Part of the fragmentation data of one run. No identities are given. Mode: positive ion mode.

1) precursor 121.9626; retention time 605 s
strong (>30%): 122.096 122.071 121.965
medium (5-30%): 121.072 121.052

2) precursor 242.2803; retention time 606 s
strong (>30%): 242.284
medium (5-30%): 218.040 195.969 173.992 158.961 149.074 137.098 106.948 90.975
weak (<5%): 172.980 156.998 152.967

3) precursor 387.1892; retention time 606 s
strong (>30%): 385.294 385.250 385.171 283.152 216.921 169.034
medium (5-30%): 341.194 320.862 221.153 218.202 183.067 152.007 147.998 138.896

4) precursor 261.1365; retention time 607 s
strong (>30%): 232.209 232.084 218.143 194.023 189.085 184.126 126.022 123.014 90.981 86.119

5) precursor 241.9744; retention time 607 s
strong (>30%): 226.212 195.967 175.086 173.988 173.085 155.971 107.965 90.971 87.977
medium (5-30%): 213.979 199.076 187.108 174.938 172.982

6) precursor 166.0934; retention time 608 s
strong (>30%): 124.087
medium (5-30%): 148.087 125.075 84.044
weak (<5%): 150.988 125.976 123.086 110.056 107.066 83.059 82.025 80.950

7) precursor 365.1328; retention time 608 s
strong (>30%): 365.136 226.948 90.978
medium (5-30%): 307.159 298.976 227.955 158.962
weak (<5%): 233.074 223.180 218.777 205.076 193.059 163.003 153.089

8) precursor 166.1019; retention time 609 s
strong (>30%): 166.099 124.087
medium (5-30%): 125.080
weak (<5%): 151.008 149.085 148.090 137.109 126.077 123.075 122.081 121.083 108.063 84.049 82.067

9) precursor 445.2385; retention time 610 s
strong (>30%): 445.240 443.334
medium (5-30%): 443.247 400.235 399.925 346.162 331.944 306.930 296.899 263.958 226.957 195.968 158.968 87.978

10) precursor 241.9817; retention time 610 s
strong (>30%): 240.145 226.116 207.949 203.009 202.107 195.972 188.036 175.032 141.162 123.074 90.975 87.976 85.102

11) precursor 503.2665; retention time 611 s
strong (>30%): 501.338 501.262 457.279 298.981 226.957
medium (5-30%): 454.945 379.201 364.994 327.189 269.075 263.957 190.974 158.968 123.085

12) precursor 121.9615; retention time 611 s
strong (>30%): 122.096 121.967
medium (5-30%): 122.071 121.079

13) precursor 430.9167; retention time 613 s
strong (>30%): 429.283 226.952 90.978
medium (5-30%): 428.306 428.239 394.699 295.893 231.054 158.963 142.978
weak (<5%): 354.175 339.183 304.184 264.965

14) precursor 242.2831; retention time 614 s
strong (>30%): 225.138 222.114 195.973 195.943 175.126 174.091 173.050 167.101 148.084 142.156 125.098 106.952 105.007 90.976

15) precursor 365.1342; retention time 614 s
strong (>30%): 365.137
medium (5-30%): 363.220 227.956 226.952 158.964 90.977
weak (<5%): 363.155 297.174 277.991 237.105 159.967 152.964 129.991 105.036

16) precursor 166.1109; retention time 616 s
strong (>30%): 124.087
medium (5-30%): 149.078 148.086 125.104 125.074
weak (<5%): 138.109 126.070 124.035 123.127 123.093 84.045 83.051 82.025

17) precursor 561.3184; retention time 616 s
strong (>30%): 561.324 559.519 559.383
medium (5-30%): 559.462 559.270 515.277 494.988 422.335 273.174 242.848 226.950 169.000 158.965 90.976

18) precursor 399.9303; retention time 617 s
strong (>30%): 397.156 382.200 295.897 267.105 264.966 256.997 249.965 231.977 195.974 179.110 170.034 162.999 151.013 101.070

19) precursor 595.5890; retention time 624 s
strong (>30%): 504.928
medium (5-30%): 593.593 506.929 386.968 368.954 362.925 331.951 263.959 235.963 226.957 195.977 191.022 158.965 152.083

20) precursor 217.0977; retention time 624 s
strong (>30%): 148.935 90.978 80.951
medium (5-30%): 201.143 177.134 174.105 173.989 161.114 134.070

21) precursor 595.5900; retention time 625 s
strong (>30%): 504.930 368.953 263.962
medium (5-30%): 595.588 505.944 362.927 311.298 310.311 235.966 233.028 226.955 213.983 195.971 158.959

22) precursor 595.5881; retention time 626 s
strong (>30%): 504.928 235.961 226.949 195.971
medium (5-30%): 506.931 436.947 386.966 368.954 362.926 331.946 281.136 263.960 158.963 90.976

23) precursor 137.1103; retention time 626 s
strong (>30%): 123.070 122.087

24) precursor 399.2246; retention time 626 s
strong (>30%): 397.177 353.230 353.204 351.886 266.253 262.923 257.129 252.960 233.024 227.969 211.109 184.899 158.965 104.008

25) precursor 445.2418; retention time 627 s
strong (>30%): 445.239 443.334
medium (5-30%): 443.383 443.227 399.231 331.940 259.035 242.928 226.956 195.974 90.974
weak (<5%): 307.008 170.032 162.992

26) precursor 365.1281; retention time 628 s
strong (>30%): 226.952 158.962 90.977
medium (5-30%): 363.249 363.216 363.172 324.987 252.873 231.097 230.989 184.891 176.130 85.066 82.944

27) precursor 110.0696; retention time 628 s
strong (>30%): 110.071
medium (5-30%): 104.570 99.510 98.946

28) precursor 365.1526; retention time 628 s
strong (>30%): 226.949 158.964 90.978
medium (5-30%): 363.218 363.178 362.039 298.979 298.948 281.716 227.027 148.052 133.037 132.089 123.081

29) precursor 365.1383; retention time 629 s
strong (>30%): 365.137 226.952 158.964
medium (5-30%): 363.253 363.185 162.998 90.977
weak (<5%): 323.071 320.974 319.143 305.335 184.890 170.029 163.074

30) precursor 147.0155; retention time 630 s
strong (>30%): 123.964
medium (5-30%): 133.961 122.966
weak (<5%): 125.870 121.965 104.043

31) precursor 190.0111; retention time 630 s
strong (>30%): 104.007 87.978
medium (5-30%): 187.090 172.097 148.088 130.029 123.081 123.010 122.989 122.020 108.051 105.986 105.004 103.985

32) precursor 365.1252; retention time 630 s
strong (>30%): 226.950 158.962 90.976
medium (5-30%): 363.217 363.164 331.959 331.330 299.078 298.976 297.001 248.031 231.032 228.059 123.045

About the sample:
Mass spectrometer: impact
Study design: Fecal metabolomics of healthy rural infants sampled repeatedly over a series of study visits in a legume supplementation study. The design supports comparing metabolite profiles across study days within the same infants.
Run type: blank
Method: C18 reverse phase, ESI positive, Maxis Impact HD
Project: Malawi Legume Study
Keywords: Stool, metabolomics
Accession: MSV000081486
